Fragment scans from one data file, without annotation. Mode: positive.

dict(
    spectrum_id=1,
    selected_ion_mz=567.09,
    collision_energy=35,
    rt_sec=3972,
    mz_values=[523.19, 557.90, 491.71, 403.35, 498.12, 492.56, 332.33, 496.17, 553.93, 426.29, 485.99, 404.45, 318.93, 487.59, 555.89, 390.46, 501.12, 417.32, 497.25, 548.03, 549.60, 558.74, 370.16, 388.10, 552.31, 500.43, 555.07, 493.72, 387.26, 495.16, 526.39, 396.32, 486.81, 546.67, 504.69, 444.40],
    intensity_values=[999, 831, 787, 606, 584, 530, 490, 428, 346, 335, 301, 290, 289, 284, 279, 271, 255, 246, 239, 238, 229, 217, 217, 178, 175, 167, 163, 161, 152, 146, 136, 134, 134, 132, 127, 125]
)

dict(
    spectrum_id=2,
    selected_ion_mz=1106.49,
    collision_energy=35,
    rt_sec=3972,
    mz_values=[1091.66, 1088.88, 878.59, 956.86, 991.67, 779.56, 1092.70, 664.50, 992.65, 879.54, 989.37, 1088.03, 1024.83, 551.28, 861.56, 1091.01, 663.55, 947.97, 1034.65, 791.47, 1021.28, 647.58, 920.58, 403.34, 1089.85, 1012.47, 762.48, 1024.13, 1032.88, 1033.75, 968.10, 761.40, 974.60, 516.36, 860.47, 1016.14],
    intensity_values=[999, 750, 747, 706, 577, 574, 384, 345, 234, 230, 205, 191, 165, 161, 156, 155, 142, 133, 131, 131, 129, 123, 119, 117, 115, 114, 108, 106, 98, 93, 92, 91, 82, 79, 79, 78]
)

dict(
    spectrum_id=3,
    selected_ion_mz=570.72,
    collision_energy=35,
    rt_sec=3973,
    mz_values=[417.22, 530.43, 492.07, 500.74, 529.10, 498.06, 525.57, 561.87, 496.98, 339.41, 531.56, 386.88, 557.13, 552.54, 558.10, 561.03, 418.42, 559.09, 528.19, 559.88, 486.16, 394.22, 318.79, 483.01, 508.24, 265.71, 563.83, 426.01, 303.30, 553.25, 390.24, 395.13, 556.18, 456.02, 487.12, 439.66],
    intensity_values=[999, 961, 731, 515, 475, 425, 321, 293, 257, 189, 187, 178, 167, 162, 158, 154, 148, 131, 111, 110, 110, 108, 103, 103, 100, 96, 95, 92, 92, 89, 86, 85, 85, 84, 83, 82]
)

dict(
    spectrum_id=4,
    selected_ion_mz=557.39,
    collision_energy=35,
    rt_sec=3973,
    mz_values=[547.85, 539.70, 545.45, 512.46, 540.35, 485.73, 541.52, 538.89, 475.40, 548.52, 496.41, 546.48, 513.38, 542.23, 499.56, 495.11, 440.75, 514.55, 327.62, 470.82, 516.76, 544.75, 543.96, 416.29, 432.29, 543.23, 385.01, 497.50, 486.58, 531.41, 490.49, 313.72, 395.59, 371.72, 355.48, 482.35],
    intensity_values=[999, 664, 624, 586, 583, 499, 467, 464, 415, 415, 381, 346, 343, 319, 309, 308, 273, 267, 265, 263, 242, 230, 228, 227, 222, 204, 197, 191, 190, 190, 179, 163, 163, 158, 156, 151]
)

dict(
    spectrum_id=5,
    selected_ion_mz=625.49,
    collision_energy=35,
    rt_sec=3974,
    mz_values=[614.91, 612.97, 201.04, 605.62, 581.62, 612.22, 610.97, 616.15, 607.78, 613.74, 603.82, 582.38, 604.77, 609.87, 617.10, 258.30, 579.18, 608.78, 563.20, 564.13, 285.49, 553.28, 202.07, 516.53, 580.31, 216.11, 546.38, 565.83, 402.28, 548.71, 291.32, 584.12, 606.51, 495.96, 466.72, 459.25],
    intensity_values=[999, 687, 529, 392, 389, 389, 388, 319, 305, 167, 167, 161, 160, 151, 151, 149, 110, 104, 84, 83, 74, 73, 68, 68, 66, 65, 63, 61, 59, 49, 48, 47, 46, 43, 43, 38]
)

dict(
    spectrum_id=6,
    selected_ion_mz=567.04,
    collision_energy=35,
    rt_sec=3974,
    mz_values=[492.02, 522.87, 497.71, 403.29, 523.98, 496.50, 557.96, 555.80, 417.53, 553.81, 500.44, 332.32, 390.48, 501.08, 549.17, 318.94, 551.43, 495.61, 387.43, 499.45, 486.11, 426.11, 493.23, 396.33, 482.59, 554.64, 370.14, 552.25, 289.28, 508.26, 490.16, 404.30, 547.84, 524.66, 452.60, 416.78],
    intensity_values=[999, 738, 685, 456, 421, 364, 358, 318, 290, 262, 258, 242, 241, 240, 228, 186, 181, 162, 158, 155, 153, 150, 145, 143, 137, 133, 129, 127, 124, 113, 111, 110, 108, 102, 100, 95]
)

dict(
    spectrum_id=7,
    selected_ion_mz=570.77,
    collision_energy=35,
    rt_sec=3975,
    mz_values=[530.47, 417.32, 492.15, 528.97, 500.95, 497.94, 531.48, 557.37, 486.04, 339.33, 418.37, 561.91, 394.49, 390.32, 496.88, 496.11, 552.30, 526.93, 553.52, 554.99, 558.37, 525.27, 387.09, 507.94, 482.65, 560.08, 561.06, 425.81, 449.29, 559.24, 525.93, 509.03, 303.34, 439.84, 443.41, 431.53],
    intensity_values=[999, 983, 890, 564, 489, 454, 318, 271, 214, 208, 207, 206, 192, 171, 170, 165, 161, 157, 156, 145, 143, 138, 137, 134, 127, 126, 113, 105, 103, 101, 95, 93, 91, 91, 87, 85]
)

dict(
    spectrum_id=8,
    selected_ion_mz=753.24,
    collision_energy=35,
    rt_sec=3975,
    mz_values=[667.39, 485.27, 668.09, 567.64, 734.94, 658.88, 665.43, 475.38, 468.30, 735.61, 624.14, 743.70, 467.29, 353.17, 666.79, 354.20, 422.21, 440.26, 457.36, 450.31, 371.29, 240.24, 659.55, 510.36, 558.65, 260.27, 486.34, 511.06, 355.22, 423.26, 258.18, 388.37, 315.23, 308.27, 476.44, 439.31],
    intensity_values=[999, 702, 659, 613, 590, 542, 448, 441, 434, 420, 402, 393, 384, 354, 294, 290, 227, 221, 185, 185, 162, 145, 136, 127, 127, 125, 121, 110, 109, 106, 106, 104, 103, 99, 95, 90]
)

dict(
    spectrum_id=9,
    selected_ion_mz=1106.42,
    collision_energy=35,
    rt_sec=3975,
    mz_values=[1091.59, 956.87, 878.53, 779.59, 991.73, 1088.73, 1092.68, 1089.44, 664.44, 992.60, 1024.84, 879.61, 920.50, 948.00, 1087.96, 861.53, 1032.93, 551.32, 1041.35, 663.61, 989.02, 1034.71, 780.59, 791.59, 516.29, 1033.61, 647.45, 403.40, 762.59, 974.72, 860.45, 1021.24, 989.87, 1040.08, 665.53, 1042.35],
    intensity_values=[999, 628, 606, 451, 451, 443, 372, 296, 266, 196, 192, 166, 165, 156, 155, 148, 140, 138, 133, 131, 121, 119, 110, 110, 102, 100, 99, 98, 92, 92, 89, 89, 80, 76, 74, 74]
)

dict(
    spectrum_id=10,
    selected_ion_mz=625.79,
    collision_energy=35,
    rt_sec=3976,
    mz_values=[614.86, 613.11, 201.01, 616.46, 605.67, 582.11, 610.67, 609.63, 615.52, 604.49, 608.27, 611.49, 612.22, 607.12, 579.88, 559.19, 580.92, 216.25, 560.74, 566.71, 564.58, 553.57, 557.87, 202.19, 582.95, 550.10, 621.16, 542.00, 562.80, 543.21, 297.29, 568.30, 402.30, 315.42, 554.21, 241.26],
    intensity_values=[999, 752, 363, 357, 285, 247, 224, 186, 186, 161, 158, 158, 125, 105, 101, 82, 75, 53, 53, 49, 47, 46, 42, 41, 41, 40, 39, 39, 38, 36, 36, 35, 32, 31, 30, 30]
)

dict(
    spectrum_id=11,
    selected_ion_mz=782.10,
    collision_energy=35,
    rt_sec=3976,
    mz_values=[768.95, 768.19, 765.88, 770.22, 763.59, 736.73, 770.90, 719.27, 772.89, 720.70, 718.61, 723.06, 762.01, 760.16, 764.49, 698.63, 722.25, 702.31, 705.63, 716.19, 717.93, 719.98, 735.70, 703.25, 699.57, 717.13, 710.35, 766.76, 692.01, 761.05, 772.02, 715.28, 737.72, 708.66, 706.71, 667.97],
    intensity_values=[999, 938, 713, 475, 335, 282, 282, 281, 272, 260, 253, 236, 233, 212, 195, 174, 165, 163, 137, 137, 134, 122, 116, 114, 112, 110, 110, 106, 99, 99, 98, 96, 88, 81, 80, 80]
)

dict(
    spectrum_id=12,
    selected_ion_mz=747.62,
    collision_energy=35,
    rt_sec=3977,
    mz_values=[735.78, 544.48, 431.40, 691.55, 560.88, 702.66, 672.83, 681.55, 616.49, 731.68, 624.96, 545.49, 552.31, 736.60, 732.68, 551.45, 673.58, 432.42, 730.77, 637.83, 734.04, 729.02, 546.99, 589.43, 522.90, 542.90, 504.36, 674.47, 664.63, 688.55, 523.74, 430.50, 692.52, 496.54, 632.43, 246.28],
    intensity_values=[999, 964, 603, 507, 378, 303, 208, 192, 186, 184, 174, 167, 143, 139, 138, 124, 124, 121, 120, 117, 100, 97, 91, 86, 85, 84, 83, 81, 81, 80, 76, 73, 73, 72, 71, 69]
)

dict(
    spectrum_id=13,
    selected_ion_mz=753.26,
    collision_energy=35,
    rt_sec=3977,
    mz_values=[667.32, 668.11, 734.95, 485.33, 567.67, 658.91, 735.70, 467.24, 665.47, 475.33, 468.30, 624.17, 354.23, 353.13, 510.37, 422.30, 440.35, 743.48, 239.98, 371.39, 450.26, 457.44, 260.35, 388.33, 559.02, 659.54, 308.11, 423.32, 315.17, 744.17, 258.09, 439.46, 486.39, 372.32, 325.25, 370.70],
    intensity_values=[999, 634, 557, 556, 500, 469, 427, 406, 393, 387, 371, 349, 264, 257, 220, 211, 161, 146, 140, 132, 125, 123, 104, 103, 101, 100, 98, 97, 94, 93, 93, 89, 77, 76, 76, 72]
)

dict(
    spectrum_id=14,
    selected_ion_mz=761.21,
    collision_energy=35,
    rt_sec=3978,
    mz_values=[748.77, 673.24, 742.78, 587.54, 749.67, 746.41, 677.54, 616.17, 745.68, 530.50, 701.79, 740.63, 417.17, 741.55, 717.50, 716.54, 743.62, 697.69, 692.56, 750.84, 700.84, 683.04, 635.57, 578.56, 523.14, 678.62, 648.73, 699.54, 676.58, 674.95, 580.08, 647.65, 691.72, 693.49, 644.05, 617.24],
    intensity_values=[999, 213, 203, 190, 189, 169, 131, 93, 92, 90, 85, 79, 79, 76, 73, 60, 59, 54, 54, 52, 48, 47, 47, 46, 44, 43, 43, 43, 40, 39, 39, 36, 35, 33, 33, 32]
)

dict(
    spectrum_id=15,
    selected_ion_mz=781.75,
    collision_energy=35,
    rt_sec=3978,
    mz_values=[768.36, 769.12, 770.28, 718.85, 765.86, 763.50, 722.78, 736.29, 720.14, 761.79, 702.57, 717.77, 772.81, 716.38, 762.51, 764.28, 707.22, 720.96, 694.75, 712.85, 711.48, 765.02, 698.66, 708.32, 767.57, 760.51, 703.32, 766.49, 714.27, 737.23, 709.31, 706.37, 699.32, 697.69, 704.00, 771.20],
    intensity_values=[999, 557, 531, 335, 334, 294, 247, 208, 180, 180, 161, 152, 147, 141, 135, 134, 125, 121, 118, 115, 109, 108, 105, 99, 94, 92, 91, 84, 77, 76, 75, 74, 72, 71, 70, 69]
)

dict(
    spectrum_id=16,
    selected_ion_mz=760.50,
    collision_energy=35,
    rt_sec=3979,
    mz_values=[748.46, 740.22, 587.11, 746.04, 742.40, 677.55, 750.69, 745.24, 697.84, 673.13, 530.50, 741.16, 747.82, 716.99, 648.43, 522.94, 647.39, 417.44, 701.10, 644.26, 743.27, 672.35, 578.99, 715.83, 692.91, 700.39, 551.28, 678.53, 466.58, 674.50, 608.55, 635.68, 650.24, 683.14, 416.61, 633.20],
    intensity_values=[999, 247, 222, 185, 173, 162, 139, 126, 105, 88, 85, 82, 81, 80, 70, 62, 60, 58, 57, 55, 52, 49, 45, 43, 41, 40, 40, 39, 36, 35, 34, 34, 33, 32, 31, 31]
)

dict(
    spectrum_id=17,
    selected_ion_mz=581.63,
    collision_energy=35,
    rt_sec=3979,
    mz_values=[563.28, 564.28, 572.74, 571.97, 569.74, 521.11, 425.28, 581.90, 522.55, 565.46, 517.85, 573.63, 566.81, 501.44, 538.15, 417.52, 523.39, 519.62, 512.12, 506.00, 466.35, 504.39, 460.27, 537.23, 538.89, 510.25, 567.72, 570.90, 303.11, 509.56, 511.16, 575.07, 513.74, 553.78, 487.49, 490.98],
    intensity_values=[999, 880, 878, 746, 676, 521, 503, 485, 452, 415, 340, 310, 294, 286, 270, 258, 244, 243, 237, 228, 228, 217, 216, 207, 207, 196, 180, 178, 177, 174, 169, 168, 166, 161, 160, 142]
)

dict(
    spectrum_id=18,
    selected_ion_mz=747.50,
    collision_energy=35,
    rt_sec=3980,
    mz_values=[544.45, 735.39, 431.45, 691.57, 736.08, 560.68, 702.49, 681.58, 551.99, 625.09, 637.88, 589.44, 616.37, 545.43, 672.77, 561.44, 731.18, 732.21, 664.45, 654.34, 730.37, 432.31, 674.51, 703.46, 496.54, 673.45, 679.77, 734.11, 523.07, 543.57, 246.32, 737.54, 532.04, 682.44, 655.19, 692.70],
    intensity_values=[999, 746, 718, 673, 589, 550, 435, 307, 281, 244, 210, 208, 196, 195, 173, 162, 160, 145, 138, 125, 113, 113, 107, 102, 101, 101, 99, 98, 98, 93, 93, 92, 90, 88, 75, 74]
)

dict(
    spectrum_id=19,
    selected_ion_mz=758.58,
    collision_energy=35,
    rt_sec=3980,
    mz_values=[740.54, 742.55, 746.58, 749.02, 743.87, 677.48, 695.18, 741.50, 693.86, 679.74, 715.15, 750.04, 680.94, 530.40, 745.74, 565.20, 610.37, 713.86, 674.17, 630.45, 585.49, 422.40, 747.27, 531.45, 520.99, 716.59, 721.01, 483.40, 637.09, 619.64, 475.63, 649.92, 675.15, 560.47, 698.90, 671.05],
    intensity_values=[999, 768, 559, 514, 444, 396, 353, 336, 318, 271, 233, 230, 206, 205, 202, 187, 187, 178, 174, 172, 164, 160, 159, 155, 150, 150, 150, 143, 139, 137, 135, 135, 130, 130, 127, 126]
)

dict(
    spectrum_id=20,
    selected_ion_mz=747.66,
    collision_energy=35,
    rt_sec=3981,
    mz_values=[735.94, 544.47, 691.57, 431.42, 560.68, 702.57, 625.13, 681.80, 732.42, 672.90, 561.51, 551.87, 731.16, 545.51, 673.52, 589.31, 432.42, 730.26, 616.64, 674.59, 664.72, 729.35, 552.50, 543.20, 410.45, 692.54, 637.84, 317.16, 632.52, 666.52, 546.81, 733.63, 654.49, 590.18, 482.63, 636.48],
    intensity_values=[999, 730, 651, 577, 423, 385, 283, 225, 199, 165, 148, 139, 128, 117, 115, 111, 109, 107, 106, 101, 101, 101, 96, 95, 93, 89, 88, 87, 81, 73, 72, 72, 68, 67, 67, 66]
)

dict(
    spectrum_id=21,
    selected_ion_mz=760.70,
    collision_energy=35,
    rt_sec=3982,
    mz_values=[748.47, 745.70, 739.89, 587.27, 742.58, 716.97, 677.55, 530.42, 672.81, 740.90, 417.29, 741.94, 673.57, 700.87, 697.58, 750.34, 588.07, 635.16, 523.02, 578.64, 691.77, 674.86, 579.71, 635.90, 485.50],
    intensity_values=[999, 255, 211, 161, 127, 109, 102, 97, 83, 75, 72, 65, 64, 55, 53, 46, 45, 44, 44, 42, 39, 35, 34, 33, 31]
)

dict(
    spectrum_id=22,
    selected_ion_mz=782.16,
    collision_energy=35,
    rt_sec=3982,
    mz_values=[768.35, 769.06, 765.92, 722.99, 770.61, 764.06, 719.19, 772.99, 718.43, 769.98, 760.18, 736.47, 720.35, 761.55, 707.63, 764.90, 703.91, 699.00, 716.44, 762.39, 737.27, 717.40, 699.83, 701.14, 721.10, 703.00, 706.70, 766.85, 735.34, 739.41, 710.40, 738.13, 694.47, 714.52, 763.13, 698.00],
    intensity_values=[999, 464, 436, 435, 350, 340, 309, 290, 258, 204, 200, 163, 155, 133, 130, 119, 117, 114, 98, 97, 95, 90, 89, 82, 81, 81, 79, 78, 77, 73, 72, 72, 69, 68, 67, 59]
)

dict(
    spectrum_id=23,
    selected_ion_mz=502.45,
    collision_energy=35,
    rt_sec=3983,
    mz_values=[490.04, 484.23, 485.24, 493.55, 388.51, 491.00, 459.24, 458.06, 492.81, 486.40, 487.23, 444.24, 488.78, 474.23, 439.09, 411.95, 445.64, 429.07, 411.23, 410.35, 442.45, 460.56, 353.08, 356.36, 171.00, 429.90, 437.00, 414.54, 451.32, 395.09, 355.23, 487.84, 382.76, 441.15, 452.34, 422.39],
    intensity_values=[999, 665, 432, 428, 317, 302, 301, 280, 274, 261, 218, 205, 196, 186, 166, 165, 155, 148, 141, 141, 140, 140, 140, 132, 131, 112, 97, 94, 94, 93, 92, 92, 89, 89, 88, 88]
)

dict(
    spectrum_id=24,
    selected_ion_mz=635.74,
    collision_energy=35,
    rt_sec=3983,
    mz_values=[617.39, 618.34, 619.37, 621.55, 620.52, 625.99, 561.49, 622.98, 563.85, 626.95, 615.78, 549.49, 594.28, 623.62, 571.24, 592.62, 545.56, 566.59, 571.93, 578.35, 478.33, 379.43, 476.26, 577.51, 573.49, 516.50, 629.77, 522.57, 568.96, 591.60, 611.94, 407.38, 557.51, 541.83, 438.91, 354.89],
    intensity_values=[999, 908, 559, 545, 443, 404, 312, 296, 277, 228, 220, 206, 203, 193, 181, 181, 176, 174, 173, 172, 151, 144, 142, 142, 136, 135, 132, 124, 124, 118, 118, 116, 115, 109, 103, 103]
)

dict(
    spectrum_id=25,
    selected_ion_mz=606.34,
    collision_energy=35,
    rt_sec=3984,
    mz_values=[596.94, 588.18, 595.73, 589.03, 590.86, 594.66, 562.29, 561.50, 597.81, 543.87, 564.00, 592.39, 534.10, 550.01, 532.20, 565.48, 541.86, 593.91, 537.47, 548.76, 544.71, 516.03, 593.29, 529.19, 434.06, 491.37, 547.81, 518.40, 587.28, 551.87, 455.33, 606.30, 546.33, 600.55, 323.10, 432.86],
    intensity_values=[999, 473, 372, 338, 313, 217, 210, 205, 172, 165, 161, 160, 156, 152, 150, 149, 149, 147, 140, 126, 123, 109, 105, 99, 95, 94, 93, 93, 84, 83, 78, 76, 74, 68, 67, 59]
)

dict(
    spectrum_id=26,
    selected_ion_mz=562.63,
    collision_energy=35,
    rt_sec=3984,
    mz_values=[552.95, 545.18, 547.69, 544.30, 519.08, 549.02, 553.69, 517.95, 546.27, 550.91, 427.33, 477.39, 562.37, 549.89, 500.21, 504.92, 483.95, 492.22, 521.38, 414.31, 490.15, 501.68, 451.02, 536.73, 503.14, 498.69, 486.40, 422.52, 429.08, 388.28, 520.23, 514.23, 444.43, 434.98, 522.10, 551.74],
    intensity_values=[999, 978, 926, 917, 655, 655, 612, 447, 415, 373, 321, 313, 282, 261, 236, 228, 223, 222, 207, 202, 198, 197, 191, 189, 182, 181, 176, 175, 171, 170, 161, 157, 147, 146, 146, 140]
)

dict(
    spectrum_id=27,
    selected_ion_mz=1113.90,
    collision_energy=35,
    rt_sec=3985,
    mz_values=[878.53, 779.46, 991.71, 963.57, 964.31, 1096.26, 664.45, 1095.54, 879.63, 1096.91, 992.66, 805.56, 551.36, 1048.56, 934.62, 861.57, 955.41, 780.55, 677.48, 762.54, 417.33, 647.38, 974.65, 860.56, 928.38, 1019.38, 534.47, 665.55, 530.45, 1049.73, 806.62, 761.40, 945.48, 1105.78, 850.48, 437.23],
    intensity_values=[999, 771, 763, 631, 582, 485, 478, 411, 391, 337, 328, 305, 262, 255, 248, 244, 224, 205, 198, 192, 189, 188, 177, 176, 156, 149, 148, 134, 133, 125, 122, 107, 106, 105, 103, 101]
)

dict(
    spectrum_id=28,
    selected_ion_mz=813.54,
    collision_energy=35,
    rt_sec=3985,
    mz_values=[794.98, 801.03, 797.49, 801.72, 795.68, 746.71, 796.50, 798.32, 748.78, 769.50, 752.83, 741.01, 749.74, 793.39, 770.40, 799.32, 768.30, 751.99, 804.47, 740.39, 751.01, 705.78, 735.49, 727.54, 802.87, 737.68, 803.86, 725.30, 733.24, 686.15, 288.29, 736.58, 747.68, 744.33, 679.93, 642.27],
    intensity_values=[999, 983, 759, 423, 398, 389, 351, 304, 288, 280, 229, 217, 204, 169, 163, 160, 157, 153, 137, 131, 128, 127, 123, 121, 117, 111, 106, 99, 94, 92, 90, 88, 83, 81, 77, 76]
)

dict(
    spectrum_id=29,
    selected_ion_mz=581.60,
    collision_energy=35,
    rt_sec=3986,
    mz_values=[563.40, 571.73, 569.49, 565.22, 564.32, 538.53, 567.40, 524.10, 572.76, 522.29, 425.34, 566.35, 521.33, 561.07, 555.80, 537.61, 512.95, 437.86, 452.69, 474.51, 467.16, 570.33, 457.00, 510.60, 487.40, 573.38, 502.09, 508.51, 578.16, 495.96, 511.37, 517.11, 372.28, 539.39, 540.58, 504.66],
    intensity_values=[999, 915, 540, 418, 406, 367, 354, 324, 291, 242, 233, 222, 212, 192, 191, 191, 177, 175, 155, 151, 150, 148, 139, 139, 136, 136, 136, 131, 128, 127, 113, 101, 96, 95, 92, 91]
)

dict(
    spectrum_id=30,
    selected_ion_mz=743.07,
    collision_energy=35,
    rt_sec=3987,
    mz_values=[731.28, 677.46, 417.36, 530.48, 560.86, 589.69, 618.25, 545.04, 678.62, 674.65, 609.51, 665.82, 553.49, 496.61, 552.10, 725.48, 546.74, 525.37, 418.41, 531.51, 664.47, 666.53, 696.82, 482.60, 679.74, 561.48, 697.69, 403.53, 303.37, 504.31, 507.46, 727.81, 394.43, 543.51, 629.30, 675.56],
    intensity_values=[999, 802, 461, 451, 310, 214, 213, 210, 207, 198, 182, 161, 150, 138, 102, 101, 99, 93, 87, 86, 84, 79, 78, 73, 67, 65, 63, 56, 55, 53, 51, 51, 51, 49, 49, 47]
)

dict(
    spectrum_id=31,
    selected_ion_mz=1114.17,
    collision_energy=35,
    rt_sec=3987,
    mz_values=[963.89, 878.52, 991.72, 1096.63, 779.50, 1095.65, 664.56, 992.62, 879.60, 805.68, 1048.75, 861.56, 551.43, 780.57, 677.58, 964.78, 417.39, 934.67, 955.11, 762.53, 647.47, 860.57, 1019.41, 806.57, 534.44, 974.68, 665.58, 788.62, 955.89, 1105.78, 530.45, 1028.44, 761.55, 935.68, 993.77, 1049.75],
    intensity_values=[999, 872, 719, 661, 582, 521, 453, 363, 361, 283, 267, 240, 231, 222, 202, 196, 174, 172, 168, 164, 163, 160, 160, 131, 126, 125, 124, 122, 117, 114, 111, 107, 107, 102, 101, 95]
)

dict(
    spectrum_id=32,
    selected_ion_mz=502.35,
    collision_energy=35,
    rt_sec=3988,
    mz_values=[484.35, 492.83, 486.43, 475.74, 483.47, 493.91, 457.88, 490.43, 460.22, 485.34, 491.44, 445.20, 459.05, 436.03, 428.02, 482.11, 446.32, 488.11, 438.20, 418.44, 432.11, 430.04, 444.12, 415.72, 463.16, 430.91, 358.40, 421.93, 328.39, 332.11, 410.12, 391.31, 296.02, 487.15, 303.45, 495.68],
    intensity_values=[999, 680, 543, 526, 480, 470, 421, 391, 364, 348, 304, 299, 263, 259, 240, 237, 234, 216, 215, 207, 200, 199, 185, 177, 173, 160, 151, 120, 119, 114, 114, 112, 111, 110, 110, 106]
)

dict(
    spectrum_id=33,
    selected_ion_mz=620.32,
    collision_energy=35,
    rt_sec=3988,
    mz_values=[610.84, 603.16, 606.31, 602.36, 575.93, 608.92, 534.21, 506.25, 548.34, 605.62, 558.44, 578.35, 611.74, 541.38, 601.25, 560.82, 509.84, 554.55, 549.36, 577.56, 551.41, 507.22, 534.90, 563.21, 504.82, 546.99, 607.13, 535.54, 508.48, 594.96, 581.87, 512.75, 559.72, 545.59, 539.92, 420.51],
    intensity_values=[999, 683, 541, 525, 420, 418, 399, 398, 372, 366, 307, 246, 231, 217, 210, 198, 187, 186, 181, 176, 172, 171, 154, 145, 143, 143, 140, 136, 127, 124, 123, 119, 115, 113, 112, 106]
)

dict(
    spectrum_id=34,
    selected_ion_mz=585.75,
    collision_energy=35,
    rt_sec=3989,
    mz_values=[573.34, 576.58, 575.58, 569.32, 568.32, 541.57, 567.20, 530.62, 570.51, 502.36, 574.05, 571.67, 525.20, 493.40, 415.17, 417.24, 503.35, 520.22, 544.12, 565.48, 497.87, 540.33, 511.13, 468.16, 555.61, 432.19, 516.51, 303.20, 470.71, 528.01, 559.09, 495.44, 517.89, 457.58, 512.49, 425.45],
    intensity_values=[999, 928, 788, 492, 453, 434, 286, 269, 267, 239, 235, 224, 215, 209, 204, 204, 194, 188, 168, 165, 165, 159, 153, 137, 135, 133, 129, 125, 125, 117, 116, 108, 106, 103, 102, 98]
)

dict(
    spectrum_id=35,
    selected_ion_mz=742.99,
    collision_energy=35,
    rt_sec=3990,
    mz_values=[731.37, 677.59, 417.40, 530.46, 560.95, 674.64, 553.60, 678.54, 589.56, 561.64, 617.92, 544.81, 665.81, 730.73, 609.41, 725.36, 525.07, 666.47, 496.35, 697.24, 531.65, 547.04, 654.47, 610.17, 727.65, 551.68, 618.60, 482.23, 664.44, 418.29, 679.58, 439.88, 632.59, 516.52, 724.17, 403.47],
    intensity_values=[999, 836, 591, 498, 434, 315, 275, 275, 246, 223, 212, 172, 165, 164, 163, 160, 157, 141, 135, 118, 107, 106, 105, 103, 92, 89, 85, 84, 83, 77, 73, 73, 73, 73, 64, 63]
)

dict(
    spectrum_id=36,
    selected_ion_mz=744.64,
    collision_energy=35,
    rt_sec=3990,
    mz_values=[579.39, 732.47, 678.53, 464.40, 561.58, 554.14, 441.31, 580.81, 682.48, 679.60, 328.14, 727.16, 677.57, 726.45, 530.52, 417.31, 666.72, 664.32, 418.27, 610.43, 363.35, 675.86, 526.22, 531.57, 656.10, 655.49, 590.57, 735.77, 532.49, 618.94, 562.61, 667.72, 555.46, 419.44, 546.91, 681.68],
    intensity_values=[999, 841, 810, 608, 388, 355, 342, 331, 323, 305, 276, 254, 253, 252, 245, 203, 200, 199, 195, 190, 175, 164, 158, 153, 140, 133, 129, 127, 123, 120, 120, 115, 112, 105, 97, 96]
)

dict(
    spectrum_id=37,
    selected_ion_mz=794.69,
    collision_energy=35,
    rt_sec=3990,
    mz_values=[782.66, 778.22, 781.65, 779.34, 777.37, 780.66, 776.22, 785.15, 775.10, 731.18, 750.62, 774.30, 725.96, 728.44, 783.86, 711.78, 727.70, 785.90, 733.05, 718.71, 716.16, 729.44, 735.82, 645.88, 563.49, 732.04, 650.32, 751.50, 676.48, 708.66, 657.34, 726.81, 442.40, 655.14, 723.39, 789.11],
    intensity_values=[999, 778, 690, 643, 477, 362, 348, 280, 243, 160, 150, 138, 116, 106, 82, 82, 65, 62, 61, 59, 54, 53, 51, 49, 48, 48, 44, 44, 44, 42, 41, 40, 39, 38, 37, 36]
)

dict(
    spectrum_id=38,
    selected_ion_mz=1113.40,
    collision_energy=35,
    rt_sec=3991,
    mz_values=[963.92, 878.57, 1096.35, 779.48, 991.71, 664.54, 992.74, 879.54, 1095.57, 551.33, 805.51, 861.58, 780.46, 934.65, 1048.71, 762.42, 534.48, 991.02, 677.52, 417.40, 665.49, 530.53, 1049.70, 788.54, 647.44, 862.63, 806.64, 761.46, 850.42, 955.16, 1019.55, 860.49, 935.54, 974.66, 765.46, 928.47],
    intensity_values=[999, 810, 783, 548, 494, 400, 394, 332, 295, 257, 254, 216, 206, 199, 175, 166, 153, 150, 147, 147, 140, 126, 125, 120, 116, 112, 110, 108, 108, 105, 105, 103, 98, 89, 88, 85]
)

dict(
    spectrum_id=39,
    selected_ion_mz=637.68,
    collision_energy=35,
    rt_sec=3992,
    mz_values=[619.23, 620.49, 627.75, 628.57, 593.35, 622.44, 624.68, 597.21, 499.43, 595.20, 623.42, 556.35, 569.94, 558.73, 523.22, 524.12, 625.65, 595.91, 516.51, 591.72, 637.30, 578.18, 262.97, 408.31, 515.72, 594.56, 434.39, 565.42, 358.26, 577.28, 500.41, 575.61, 571.55, 579.52, 479.26, 544.90],
    intensity_values=[999, 641, 546, 538, 331, 292, 284, 264, 249, 243, 233, 184, 172, 153, 145, 140, 131, 127, 123, 121, 116, 104, 103, 101, 100, 100, 98, 97, 94, 89, 89, 88, 87, 85, 83, 81]
)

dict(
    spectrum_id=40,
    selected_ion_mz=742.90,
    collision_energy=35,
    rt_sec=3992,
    mz_values=[731.28, 677.55, 530.55, 417.35, 560.90, 674.73, 618.22, 553.66, 678.58, 561.54, 609.42, 590.04, 697.13, 531.57, 544.71, 725.10, 589.36, 665.97, 666.78, 547.00, 664.59, 525.09, 482.67, 516.22, 418.46, 647.64, 496.30, 728.20, 394.68, 543.26, 552.55, 551.68, 497.00, 303.32, 679.67, 629.08],
    intensity_values=[999, 937, 646, 624, 362, 322, 287, 282, 255, 214, 180, 160, 150, 148, 142, 139, 130, 130, 128, 121, 119, 117, 116, 100, 95, 89, 85, 84, 82, 79, 66, 64, 64, 62, 60, 60]
)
